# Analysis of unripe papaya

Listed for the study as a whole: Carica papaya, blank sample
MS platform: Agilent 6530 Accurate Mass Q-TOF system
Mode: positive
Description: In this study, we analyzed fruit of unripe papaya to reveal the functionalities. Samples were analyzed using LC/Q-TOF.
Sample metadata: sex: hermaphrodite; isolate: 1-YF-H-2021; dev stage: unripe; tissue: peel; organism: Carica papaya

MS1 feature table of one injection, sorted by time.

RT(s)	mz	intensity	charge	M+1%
2476	459.486	1.3e3	-	-
2476	158.964	1.4e3	-	-
2476	413.267	1.2e3	-	-
2477	305.302	1.9e3	-	-
2479	214.252	1.8e3	-	-
2480	616.464	1.4e3	-	-
2480	408.309	1.9e3	-	-
2481	215.126	1.6e3	-	-
2482	274.273	2.0e3	-	-
2482	305.303	2.7e3	-	-
2482	549.079	1.3e3	-	-
2484	258.278	1.5e3	-	-
2484	528.410	1.8e3	-	-
2484	440.357	1.7e3	-	-
2485	449.359	2.9e3	1	40
2485	450.363	1.3e3	-	-
2486	274.274	1.8e3	-	-
2486	484.384	1.9e3	-	-
2487	158.962	1.3e3	-	-
2487	396.327	1.3e3	-	-
2488	413.266	1.6e3	-	-
2488	246.243	1.3e3	-	-
2489	368.424	2.4e3	-	-
2490	312.359	2.1e3	-	-
2490	274.273	1.8e3	-	-
2491	444.392	1.2e3	-	-
2491	314.286	1.5e3	-	-
2491	215.125	2.3e3	-	-
2491	424.283	1.2e3	-	-
2492	262.113	1.2e3	-	-
2493	314.284	1.9e3	-	-
2493	572.441	1.4e3	-	-
2493	616.465	1.3e3	-	-
2493	185.106	1.2e3	-	-
2494	158.964	1.7e3	-	-
2496	285.334	2.3e3	-	-
2496	528.410	1.8e3	-	-
2496	239.129	1.2e3	-	-
2497	312.361	2.7e3	-	-
2497	402.357	1.9e3	-	-
2497	694.141	1.9e3	-	-
2497	413.266	1.3e3	-	-
2498	340.393	2.9e3	-	-
2499	391.281	1.4e3	-	-
2499	616.461	1.2e3	-	-
2500	449.358	1.8e3	-	-
2501	572.442	1.4e3	-	-
2501	440.360	1.6e3	-	-
2502	391.284	1.5e3	-	-
2502	185.099	1.4e3	-	-
2503	572.434	1.5e3	-	-
2503	102.084	1.3e3	-	-
2504	396.330	1.8e3	-	-
2505	218.210	1.8e3	-	-
2507	98.061	1.8e3	-	-
2508	748.038	1.6e3	-	-
2508	102.084	1.4e3	-	-
2509	924.016	2.3e3	-	-
2509	572.435	1.6e3	-	-
2511	158.965	1.3e3	-	-
2511	246.240	1.2e3	-	-
2512	185.097	1.6e3	-	-
2512	338.341	1.6e3	-	-
2513	102.090	1.3e3	-	-
2513	274.273	1.9e3	-	-
2515	924.010	2.6e3	-	-
2515	391.284	1.6e3	-	-
2516	616.465	1.2e3	-	-
2516	102.086	1.3e3	-	-
2517	475.352	2.6e3	-	-
2517	427.377	1.7e3	-	-
2517	408.309	1.7e3	-	-
2517	218.211	1.6e3	-	-
2519	476.350	1.4e3	-	-
2519	427.377	1.6e3	-	-
2519	246.243	1.2e3	-	-
2519	239.128	2.1e3	-	-
2519	440.357	1.6e3	-	-
2520	312.361	1.5e3	-	-
2520	238.180	2.6e3	2	30
2521	215.123	1.5e3	-	-
2523	163.075	1.9e3	-	-
2523	338.343	1.3e3	-	-
2524	215.126	1.4e3	-	-
2524	239.128	2.2e3	-	-
2525	144.981	1.3e3	-	-
2525	338.339	1.4e3	-	-
2526	215.124	1.2e3	-	-
2527	158.153	1.4e3	-	-
2528	441.341	1.2e3	-	-
2529	338.341	1.4e3	-	-
2529	218.210	1.2e3	-	-
2530	274.275	1.3e3	-	-
2530	163.131	1.2e3	-	-
2531	163.075	2.2e3	-	-
2531	383.330	2.3e3	-	-
2532	193.143	1.4e3	-	-
2532	239.130	1.9e3	-	-
2532	261.108	1.3e3	-	-
2532	140.070	1.3e3	-	-
2534	158.964	1.3e3	-	-
2534	427.374	1.2e3	-	-
2535	158.081	2.3e3	-	-
2535	102.088	1.5e3	-	-
2536	224.988	1.2e3	-	-
2537	408.309	1.6e3	-	-
2537	99.926	1.4e3	-	-
2538	185.094	2.5e3	-	-
2538	239.129	2.4e3	-	-
2538	183.963	2.1e3	-	-
2539	224.988	1.3e3	-	-
2539	215.123	1.2e3	-	-
2541	274.272	1.7e3	-	-
2541	158.965	1.3e3	-	-
2541	141.948	1.7e3	-	-
2541	748.038	1.5e3	-	-
2541	238.179	1.5e3	-	-
2542	215.127	1.5e3	-	-
2543	238.181	1.9e3	-	-
2544	141.954	2.4e3	-	-
2544	114.091	1.4e3	-	-
2544	163.131	1.2e3	-	-
2545	313.905	2.4e3	1	34
2545	224.990	1.4e3	-	-
2546	408.308	1.5e3	-	-
2547	185.098	1.6e3	-	-
2547	141.952	2.2e3	-	-
2547	694.140	2.1e3	-	-
2547	354.931	1.9e3	-	-
2548	274.273	1.4e3	-	-
2548	224.988	1.3e3	-	-
2548	99.925	1.5e3	-	-
2549	218.211	1.4e3	-	-
2550	183.963	2.0e3	-	-
2550	185.094	1.6e3	-	-
2550	215.125	1.4e3	-	-
2551	140.957	1.4e3	-	-
2553	238.182	1.5e3	-	-
2553	141.959	2.8e3	-	-
2553	163.131	1.2e3	-	-
2554	138.972	2.2e3	-	-
2554	185.096	1.8e3	-	-
2555	748.038	1.2e3	-	-
2555	924.014	2.1e3	-	-
2556	408.307	1.7e3	-	-
2557	99.928	1.2e3	-	-
2558	158.967	1.7e3	-	-
2559	238.180	1.7e3	-	-
2561	140.965	2.3e3	-	-
2562	99.926	1.4e3	-	-
2562	185.090	1.7e3	-	-
2563	125.966	1.2e3	-	-
2563	158.968	1.7e3	-	-
2564	239.127	1.5e3	-	-
2565	185.096	1.3e3	-	-
2566	239.129	1.5e3	-	-
2567	694.141	1.8e3	1	41
2567	142.990	1.3e3	-	-
2568	261.109	1.6e3	-	-
2568	274.272	1.3e3	-	-
2569	178.990	1.3e3	-	-
2570	110.008	1.6e3	-	-
2570	185.093	1.6e3	-	-
2572	127.963	1.2e3	-	-
2572	115.958	1.6e3	-	-
2573	121.968	1.3e3	-	-
2573	238.180	1.4e3	-	-
2573	185.986	1.2e3	-	-
2574	142.990	2.3e3	-	-
2574	239.127	1.2e3	-	-
2574	84.945	1.2e3	-	-
2574	201.995	1.7e3	-	-
2575	144.980	2.7e3	-	-
2575	201.998	2.1e3	-	-
2576	163.131	1.3e3	-	-
2576	125.968	2.6e3	-	-
2576	90.508	1.5e3	-	-
2577	408.309	1.4e3	-	-
2577	111.944	2.5e3	-	-
2577	111.981	1.2e3	-	-
2577	115.955	1.6e3	-	-
2578	97.960	3.1e3	-	-
2579	201.998	1.5e3	-	-
2579	83.938	1.6e3	-	-
2580	157.977	1.8e3	-	-
2580	127.964	1.2e3	-	-
2580	87.935	2.2e3	-	-
2581	111.981	1.3e3	-	-
2581	694.141	1.4e3	-	-
2582	133.930	1.6e3	-	-
2582	201.997	1.4e3	-	-
2582	178.989	1.3e3	-	-
2583	137.964	2.3e3	-	-
2583	291.888	1.4e3	-	-
2583	924.015	2.3e3	-	-
2584	408.307	1.4e3	-	-
2585	99.930	2.2e3	-	-
2586	158.080	1.2e3	-	-
2586	84.953	1.2e3	-	-
2586	80.941	2.7e3	-	-
